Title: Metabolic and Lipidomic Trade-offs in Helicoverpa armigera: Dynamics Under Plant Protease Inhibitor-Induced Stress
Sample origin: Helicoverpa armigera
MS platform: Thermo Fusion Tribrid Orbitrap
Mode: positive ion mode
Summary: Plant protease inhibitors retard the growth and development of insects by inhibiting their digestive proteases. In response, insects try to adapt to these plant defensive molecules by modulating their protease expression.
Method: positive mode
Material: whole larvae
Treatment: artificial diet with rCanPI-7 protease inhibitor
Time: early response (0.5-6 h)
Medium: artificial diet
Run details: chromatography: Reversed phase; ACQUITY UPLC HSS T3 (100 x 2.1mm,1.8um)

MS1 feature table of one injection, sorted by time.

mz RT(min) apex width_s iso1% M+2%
783.636 13.13 5.0e5 19 - -
863.674 13.13 2.8e5 19 - -
662.606 13.13 2.4e5 15 - -
684.650 13.13 2.3e5 19 - -
953.721 13.13 2.2e5 26 - -
607.567 13.13 2.1e5 11 - -
1056.672 13.13 2.1e5 19 - -
925.746 13.13 1.9e5 15 - -
916.761 13.13 1.8e5 23 - -
1061.628 13.13 1.8e5 11 - -
897.715 13.13 1.7e5 11 - -
696.650 13.13 1.6e5 15 - -
583.549 13.13 8.4e4 13 - -
644.596 13.19 3.0e5 11 - -
957.788 13.19 2.3e5 33 - -
923.730 13.19 1.9e5 17 63 -
776.617 13.22 1.0e6 17 40 18
338.342 13.22 6.7e5 135 28 -
859.722 13.22 5.7e5 26 - -
878.746 13.22 5.6e5 21 - -
889.689 13.22 5.2e5 13 64 -
825.645 13.22 3.5e5 17 63 -
883.700 13.22 2.8e5 13 - -
629.378 13.22 2.4e5 15 - -
604.603 13.22 2.1e5 17 - -
784.639 13.22 2.0e5 23 - -
927.705 13.22 1.9e5 21 69 -
864.677 13.22 1.9e5 11 - -
919.778 13.22 1.8e5 19 - -
659.558 13.22 1.6e5 7 - -
925.690 13.22 1.4e5 23 - -
794.687 13.22 1.3e5 15 - -
740.523 13.22 1.2e5 23 - -
820.620 13.22 1.1e5 31 - -
837.658 13.22 1.1e5 19 - -
875.789 13.22 9.6e4 30 - -
828.648 13.25 1.1e6 28 57 16
672.593 13.25 1.0e6 9 42 -
882.777 13.25 7.2e5 11 54 -
786.636 13.25 5.1e5 22 62 -
959.803 13.25 4.6e5 30 60 -
887.730 13.25 4.2e5 9 70 -
654.603 13.25 3.9e5 11 61 -
738.660 13.25 3.7e5 9 48 -
824.614 13.25 3.7e5 15 - -
744.592 13.25 3.6e5 11 - -
795.635 13.25 3.2e5 15 - -
687.553 13.25 2.9e5 11 - -
788.659 13.25 2.4e5 11 - -
597.565 13.25 2.4e5 24 - -
931.678 13.25 2.2e5 11 - -
958.808 13.25 1.8e5 42 - -
706.671 13.25 1.7e5 9 - -
921.794 13.25 1.7e5 34 - -
677.547 13.25 1.7e5 11 - -
284.331 13.25 1.6e5 37 - -
866.664 13.25 1.4e5 11 - -
783.606 13.25 1.3e5 17 - -
954.724 13.25 1.3e5 30 - -
633.582 13.25 1.1e5 19 - -
365.105 13.25 1.1e5 72 - -
898.786 13.25 1.1e5 19 - -
556.442 13.25 8.5e4 21 - -
648.429 13.28 7.8e5 9 - -
885.715 13.28 6.0e5 13 62 -
846.718 13.28 3.6e5 17 45 -
982.783 13.28 3.1e5 11 59 -
961.822 13.28 3.0e5 34 45 -
789.652 13.28 2.5e5 24 - -
648.420 13.28 2.4e5 9 - -
680.618 13.28 2.1e5 19 - -
406.329 13.28 2.0e5 35 - -
820.703 13.28 1.5e5 15 - -
391.284 13.28 1.5e5 83 - -
856.703 13.28 1.4e5 40 - -
856.738 13.28 1.3e5 24 - -
880.762 13.32 1.1e6 15 60 -
819.626 13.32 8.2e5 9 - -
898.749 13.32 5.5e5 15 38 -
853.728 13.32 4.8e5 13 78 -
666.640 13.32 4.4e5 13 39 -
835.600 13.32 3.3e5 9 - -
384.347 13.32 2.9e5 58 24 -
878.693 13.32 2.6e5 17 - -
646.612 13.32 2.2e5 11 - -
1008.798 13.32 2.1e5 15 - -
698.666 13.32 1.4e5 9 - -
909.694 13.32 1.2e5 11 - -
362.926 13.32 9.3e4 48 - -
445.288 13.32 9.3e4 28 - -
941.793 13.35 3.3e5 11 73 -
877.689 13.35 2.6e5 21 - -
668.655 13.35 2.0e5 19 54 -
511.327 13.35 1.3e5 89 70 -
879.745 13.38 8.7e5 15 - -
832.241 13.38 5.2e5 11 80 65
708.614 13.38 4.2e5 17 55 -
808.703 13.38 3.8e5 9 59 -
839.674 13.38 3.5e5 17 41 -
999.810 13.38 3.4e5 11 59 -
636.630 13.38 1.7e5 9 - -
773.276 13.38 1.5e5 7 - -
796.638 13.38 1.3e5 19 - -
684.604 13.38 1.2e5 11 - -
919.508 13.38 1.0e5 17 - -
681.623 13.38 7.6e4 9 - -
715.546 13.41 8.9e5 13 46 10
673.574 13.41 3.9e5 12 42 -
783.534 13.41 2.9e5 12 - -
1058.688 13.41 2.7e5 10 64 -
625.577 13.41 2.7e5 10 - -
1032.673 13.41 2.4e5 10 70 -
881.664 13.41 2.4e5 10 - -
663.532 13.41 2.3e5 10 - -
705.580 13.41 2.1e5 10 - -
1025.826 13.41 2.1e5 13 - -
700.625 13.41 1.8e5 7 - -
965.778 13.41 1.6e5 28 64 -
705.517 13.41 1.6e5 12 - -
772.275 13.41 1.3e5 7 - -
311.185 13.41 1.1e5 72 - -
827.661 13.41 1.1e5 10 - -
894.775 13.41 9.4e4 19 - -
293.247 13.41 8.8e4 13 - -
869.723 13.44 1.0e6 15 57 -
728.655 13.44 3.7e5 12 - -
768.650 13.44 3.5e5 10 59 -
670.598 13.44 2.3e5 15 47 -
843.707 13.44 1.5e5 15 - -
696.614 13.44 1.4e5 12 - -
922.807 13.44 9.4e4 17 - -
577.367 13.44 8.8e4 48 - -
882.719 13.47 3.8e5 12 53 -
960.824 13.47 2.8e5 32 - -
858.755 13.47 1.6e5 19 60 -
702.639 13.47 1.5e5 12 - -
917.666 13.47 1.4e5 12 - -
312.165 13.47 1.2e5 55 - -
429.373 13.47 1.1e5 39 - -
720.686 13.47 9.5e4 8 - -
630.549 13.47 7.5e4 10 - -
775.670 13.51 8.6e5 15 46 -
848.734 13.51 5.8e5 21 - -
897.745 13.51 4.2e5 15 - -
1050.845 13.51 2.8e5 12 56 -
920.791 13.51 2.6e5 30 - -
926.780 13.51 2.5e5 24 63 -
228.190 13.51 2.3e5 12 - -
985.708 13.51 2.2e5 12 - -
829.679 13.51 2.0e5 12 - -
907.679 13.51 1.8e5 23 75 -
954.788 13.51 1.7e5 15 92 -
228.440 13.51 1.5e5 10 - -
438.379 13.51 1.3e5 81 - -
228.193 13.51 1.3e5 10 - -
953.793 13.51 1.0e5 13 - -
680.655 13.51 9.1e4 10 - -
228.444 13.51 8.8e4 10 - -
764.655 13.54 9.6e5 10 70 -
912.810 13.54 3.0e5 19 - -
822.718 13.54 1.9e5 15 78 -
638.645 13.54 1.4e5 13 - -
772.681 13.54 1.3e5 12 - -
712.682 13.54 1.3e5 12 - -
769.611 13.54 1.2e5 8 - -
853.689 13.54 1.2e5 23 87 -
832.739 13.54 9.4e4 11 - -
938.780 13.54 8.2e4 12 - -
689.569 13.57 3.4e5 13 61 -
912.722 13.57 2.9e5 12 - -
721.578 13.57 2.3e5 11 45 -
812.677 13.57 2.1e5 8 52 -
810.719 13.57 1.9e5 13 79 -
652.624 13.57 1.4e5 11 - -
740.677 13.57 1.3e5 8 - -
866.772 13.57 1.2e5 15 - -
715.585 13.57 1.1e5 11 - -
776.643 13.57 8.2e4 19 - -
975.680 13.57 7.8e4 8 - -
496.421 13.57 7.5e4 23 - -
600.468 13.57 6.8e4 19 - -
918.800 13.60 1.1e6 21 26 -
879.705 13.60 1.0e6 13 59 -
610.577 13.60 3.1e5 13 33 -
855.744 13.60 3.0e5 13 69 27
849.737 13.60 3.0e5 23 - -
650.644 13.60 1.9e5 15 55 -
599.380 13.60 8.6e4 23 - -
804.687 13.60 7.0e4 9 - -
710.630 13.63 6.3e5 15 48 -
736.645 13.63 4.7e5 11 51 -
923.758 13.63 4.1e5 15 - -
905.722 13.63 3.0e5 11 62 -
636.592 13.63 2.2e5 9 38 -
882.762 13.63 1.3e5 11 - -
741.601 13.63 1.0e5 7 - -
872.770 13.63 9.4e4 13 66 -
895.679 13.63 8.8e4 9 - -
682.635 13.63 6.8e4 7 - -
774.637 13.66 5.7e5 20 - -
